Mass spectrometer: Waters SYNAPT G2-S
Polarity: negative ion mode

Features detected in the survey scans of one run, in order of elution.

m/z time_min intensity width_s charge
252.987 11.27 1.6e2 26 -
701.343 11.27 1.6e2 49 -
565.106 11.27 1.6e2 38 -
142.927 11.27 1.5e2 26 -
160.914 11.27 1.5e2 41 -
222.002 11.27 1.5e2 32 -
102.918 11.27 1.4e2 29 -
156.835 11.32 2.9e2 90 -
229.005 11.32 2.5e2 26 -
227.079 11.32 1.9e2 34 -
146.930 11.32 1.8e2 58 -
379.072 11.32 1.7e2 32 -
773.194 11.32 1.7e2 58 -
180.008 11.32 1.6e2 32 -
398.080 11.32 1.6e2 23 -
349.994 11.32 1.5e2 26 -
286.959 11.37 3.5e2 145 -
114.892 11.37 2.1e2 171 -
167.966 11.37 1.9e2 26 -
337.109 11.37 1.9e2 61 -
1031.184 11.37 1.6e2 122 -
383.001 11.37 1.6e2 26 -
469.105 11.37 1.6e2 32 -
951.316 11.37 1.4e2 23 -
226.715 11.42 3.3e2 376 -
260.940 11.42 2.6e2 66 -
154.004 11.42 1.7e2 52 -
103.937 11.47 3.3e2 90 -
337.056 11.47 2.5e2 232 -
357.029 11.47 2.2e2 43 -
279.020 11.47 2.2e2 49 -
497.147 11.47 2.1e2 35 -
514.129 11.47 1.8e2 46 -
453.224 11.47 1.7e2 29 -
367.075 11.47 1.7e2 67 -
769.332 11.52 5.7e2 17 1
822.269 11.52 4.1e2 14 -
180.921 11.52 3.1e2 134 -
730.164 11.52 2.7e2 61 -
817.201 11.52 2.6e2 35 -
250.922 11.52 1.9e2 46 -
629.319 11.52 1.9e2 66 -
274.877 11.52 1.7e2 78 -
413.039 11.52 1.6e2 29 -
488.122 11.52 1.5e2 29 -
741.364 11.52 1.4e2 26 -
136.811 11.57 3.3e2 261 -
792.193 11.57 3.0e2 41 -
257.115 11.57 2.3e2 75 -
395.112 11.57 2.1e2 96 -
354.084 11.57 2.1e2 58 -
238.973 11.57 2.0e2 20 -
222.943 11.57 2.0e2 58 -
693.273 11.57 1.9e2 38 -
198.949 11.57 1.8e2 38 -
598.280 11.57 1.8e2 127 -
178.969 11.57 1.7e2 26 -
489.140 11.57 1.7e2 66 -
188.986 11.57 1.6e2 32 -
382.105 11.57 1.3e2 32 -
158.833 11.65 3.4e2 116 -
229.003 11.65 2.4e2 116 -
858.296 11.65 2.2e2 14 -
471.154 11.65 2.2e2 43 -
1017.273 11.65 2.0e2 96 -
653.255 11.65 2.0e2 49 -
485.095 11.65 1.9e2 78 -
571.132 11.65 1.8e2 105 -
749.254 11.65 1.7e2 49 -
506.146 11.65 1.5e2 61 -
325.040 11.70 2.3e2 26 -
84.907 11.70 1.9e2 32 -
544.106 11.70 1.8e2 17 -
166.862 11.70 1.6e2 29 -
397.011 11.70 1.6e2 23 -
298.134 11.70 1.3e2 17 -
654.323 11.75 4.0e2 15 -
391.104 11.75 2.1e2 171 -
281.033 11.75 2.0e2 104 -
283.048 11.75 1.8e2 26 -
701.344 11.75 1.8e2 73 -
213.032 11.75 1.7e2 47 -
655.190 11.75 1.4e2 41 -
311.105 11.80 2.4e2 87 -
806.108 11.80 1.7e2 64 -
339.046 11.80 1.5e2 38 -
231.013 11.80 1.5e2 29 -
200.888 11.80 1.3e2 23 -
130.943 11.85 2.3e2 58 -
212.898 11.85 2.1e2 107 -
572.216 11.85 2.1e2 23 -
220.064 11.85 2.0e2 50 -
327.135 11.85 1.7e2 73 -
712.339 11.85 1.7e2 67 -
327.142 11.85 1.7e2 26 -
616.123 11.85 1.6e2 21 -
349.072 11.90 3.1e2 125 -
133.996 11.90 2.6e2 363 -
92.999 11.90 2.4e2 53 -
201.953 11.90 2.3e2 78 -
